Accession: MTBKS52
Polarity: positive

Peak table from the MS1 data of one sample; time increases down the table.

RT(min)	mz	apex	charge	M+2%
17.69	560.502	6.8e1	-	-
17.69	567.549	5.9e1	-	-
17.69	539.519	5.7e1	-	-
17.69	720.709	5.1e1	-	-
17.69	520.466	4.4e1	-	-
17.69	583.573	4.2e1	-	-
17.69	571.474	3.9e1	-	-
17.69	750.735	3.9e1	-	-
17.69	719.830	2.5e1	-	-
17.69	483.457	1.9e1	-	-
17.70	702.655	5.8e1	-	-
17.70	718.694	5.4e1	-	-
17.70	742.686	3.3e1	-	-
17.70	760.722	3.3e1	-	-
17.70	447.892	3.2e1	-	-
17.70	870.742	3.2e1	-	-
17.70	727.665	2.2e1	-	-
17.70	466.432	2.0e1	-	-
17.71	692.676	6.9e1	-	-
17.71	657.584	6.5e1	-	-
17.71	586.516	6.2e1	-	-
17.71	614.549	6.1e1	-	-
17.71	535.488	4.4e1	-	-
17.71	572.502	4.3e1	-	-
17.71	506.462	3.0e1	-	-
17.71	923.785	2.2e1	-	-
17.71	143.064	1.7e1	-	-
17.72	671.594	5.7e1	-	-
17.72	611.610	5.3e1	-	-
17.72	525.500	4.8e1	-	-
17.72	494.455	3.8e1	-	-
17.72	639.538	2.7e1	-	-
17.72	484.471	2.3e1	-	-
17.72	522.482	6.8e1	-	-
17.72	546.480	4.8e1	-	-
17.72	532.469	4.2e1	-	-
17.72	469.916	3.8e1	-	-
17.72	406.329	3.7e1	-	-
17.72	612.528	3.1e1	-	-
17.72	722.754	2.4e1	-	-
17.72	313.229	1.2e1	-	-
17.73	589.535	6.8e1	-	-
17.73	534.482	6.3e1	-	-
17.73	643.569	6.2e1	-	-
17.73	551.521	5.7e1	-	-
17.73	615.538	5.6e1	-	-
17.73	716.679	5.0e1	-	-
17.73	569.562	4.8e1	-	-
17.73	691.666	4.8e1	-	-
17.73	694.692	4.6e1	-	-
17.73	520.476	4.3e1	-	-
17.73	547.479	3.9e1	-	-
17.73	544.474	3.7e1	-	-
17.73	556.450	2.6e1	-	-
17.73	102.128	1.5e1	-	-
17.74	645.585	6.7e1	-	-
17.74	670.605	6.6e1	-	-
17.74	587.507	5.4e1	-	-
17.74	468.434	2.8e1	-	-
17.74	625.499	2.6e1	-	-
17.75	628.562	6.6e1	-	-
17.75	613.528	4.2e1	-	-
17.75	740.667	2.9e1	-	-
17.75	492.430	2.7e1	-	-
17.75	480.444	2.6e1	-	-
17.75	493.426	2.5e1	-	-
17.75	909.772	1.7e1	-	-
17.75	464.408	1.7e1	-	-
17.76	560.503	6.7e1	-	-
17.76	642.581	6.6e1	-	-
17.76	563.512	6.5e1	-	-
17.76	702.671	6.4e1	-	-
17.76	534.490	6.1e1	-	-
17.76	549.498	6.1e1	-	-
17.76	744.715	4.4e1	-	-
17.76	508.469	4.2e1	-	-
17.76	699.642	4.1e1	-	-
17.76	501.393	1.7e1	-	-
17.77	614.542	6.6e1	-	-
17.77	680.677	5.0e1	-	-
17.77	496.474	4.2e1	-	-
17.77	558.495	4.1e1	-	-
17.77	671.608	3.9e1	-	-
17.77	530.447	2.7e1	-	-
17.77	651.846	1.8e1	-	-
17.78	600.526	6.4e1	-	-
17.78	541.532	4.6e1	-	-
17.78	640.562	4.4e1	-	-
17.78	697.608	3.6e1	-	-
17.79	684.624	6.0e1	-	-
17.79	714.665	5.6e1	-	-
17.79	512.496	4.6e1	-	-
17.80	712.649	4.4e1	-	-
17.82	137.965	6.9e1	-	-
17.82	121.957	6.1e1	-	-
17.83	139.922	4.8e1	-	-
17.83	178.988	3.9e1	-	-
17.83	358.805	5.7e1	-	-
17.83	163.988	2.9e1	-	-
17.84	124.954	4.2e1	-	-
17.84	328.882	3.2e1	-	-
17.84	187.961	2.6e1	-	-
17.84	155.970	2.4e1	-	-
17.84	342.800	2.1e1	-	-
17.85	169.974	6.8e1	-	-
17.85	126.960	3.9e1	-	-
17.86	110.514	3.5e1	-	-
17.87	254.905	6.5e1	-	-
17.87	112.955	6.0e1	-	-
17.87	409.768	1.7e1	-	-
17.89	133.923	6.3e1	-	-
17.89	174.949	5.6e1	-	-
17.89	294.852	4.6e1	-	-
17.89	320.873	4.9e1	-	-
17.89	175.950	3.0e1	-	-
17.91	156.964	5.3e1	-	-
17.91	163.985	2.8e1	-	-
17.91	129.948	2.7e1	-	-
17.91	377.773	1.1e1	-	-
17.91	121.956	1.1e1	-	-
17.92	142.960	6.7e1	-	-
17.92	256.882	3.6e1	-	-
17.92	110.516	3.5e1	-	-
17.92	420.781	2.9e1	-	-
17.92	131.965	2.4e1	-	-
17.92	260.866	2.4e1	-	-
17.92	127.452	1.9e1	-	-
17.92	406.794	1.5e1	-	-
17.93	112.953	6.9e1	-	-
17.93	287.879	3.7e1	-	-
17.93	363.790	2.0e1	-	-
17.94	146.972	3.1e1	-	-
17.94	206.426	1.5e1	-	-
17.95	117.938	3.7e1	-	-
17.95	127.455	1.3e1	-	-
17.96	689.586	1.7e1	-	-
17.96	335.868	1.5e1	-	-
17.96	340.823	1.4e1	-	-
17.97	309.837	3.3e1	-	-
17.97	387.820	2.7e1	-	-
17.97	206.423	2.3e1	-	-
17.97	134.469	1.9e1	-	-
17.97	165.985	1.5e1	-	-
17.97	152.993	1.4e1	-	-
17.98	338.833	6.3e1	-	-
17.98	173.947	1.3e1	-	-
17.99	305.863	6.1e1	-	-
17.99	171.987	5.5e1	-	-
17.99	145.929	3.7e1	-	-
17.99	350.857	3.7e1	-	-
17.99	133.968	2.9e1	-	-
17.99	125.466	2.6e1	-	-
17.99	225.894	2.3e1	-	-
17.99	382.793	1.4e1	-	-
17.99	104.955	1.1e1	-	-
17.99	160.965	1.0e1	-	-
18.00	210.920	5.9e1	-	-
18.00	223.907	3.0e1	-	-
18.00	125.961	1.8e1	-	-
18.00	136.456	1.6e1	-	-
18.00	103.949	1.1e1	-	-
18.00	503.740	2.2e1	-	-
18.00	144.931	2.0e1	-	-
18.00	270.893	1.5e1	-	-
18.00	124.954	1.0e1	-	-
18.01	402.806	1.1e1	-	-
18.02	223.902	2.6e1	-	-
18.02	300.887	1.9e1	-	-
18.02	537.690	1.7e1	-	-
18.02	502.733	1.7e1	-	-
18.02	453.776	1.6e1	-	-
18.02	457.756	1.5e1	-	-
18.03	142.958	5.5e1	-	-
18.03	185.956	5.2e1	-	-
18.03	578.648	1.9e1	-	-
18.03	654.617	1.7e1	-	-
18.03	172.953	1.4e1	-	-
18.03	404.787	1.3e1	-	-
18.03	174.447	1.2e1	-	-
18.04	310.844	5.8e1	-	-
18.04	236.946	2.6e1	-	-
18.04	191.920	1.4e1	-	-
18.05	165.443	5.2e1	1	-
18.05	386.828	4.1e1	-	-
18.05	275.883	3.5e1	-	-
18.05	209.909	1.1e1	-	-
18.05	415.751	2.4e1	-	-
18.05	185.911	2.2e1	-	-
18.05	350.863	2.1e1	-	-
18.05	131.928	1.8e1	-	-
18.05	413.761	1.0e1	-	-
18.06	338.832	5.2e1	-	-
18.06	100.507	1.6e1	-	-
18.06	176.969	1.4e1	-	-
18.06	409.780	1.0e1	-	-
18.07	142.962	6.6e1	-	-
18.07	607.632	1.8e1	1	-
18.08	293.839	5.3e1	-	-
18.08	185.915	2.5e1	-	-
18.08	236.936	2.4e1	-	-
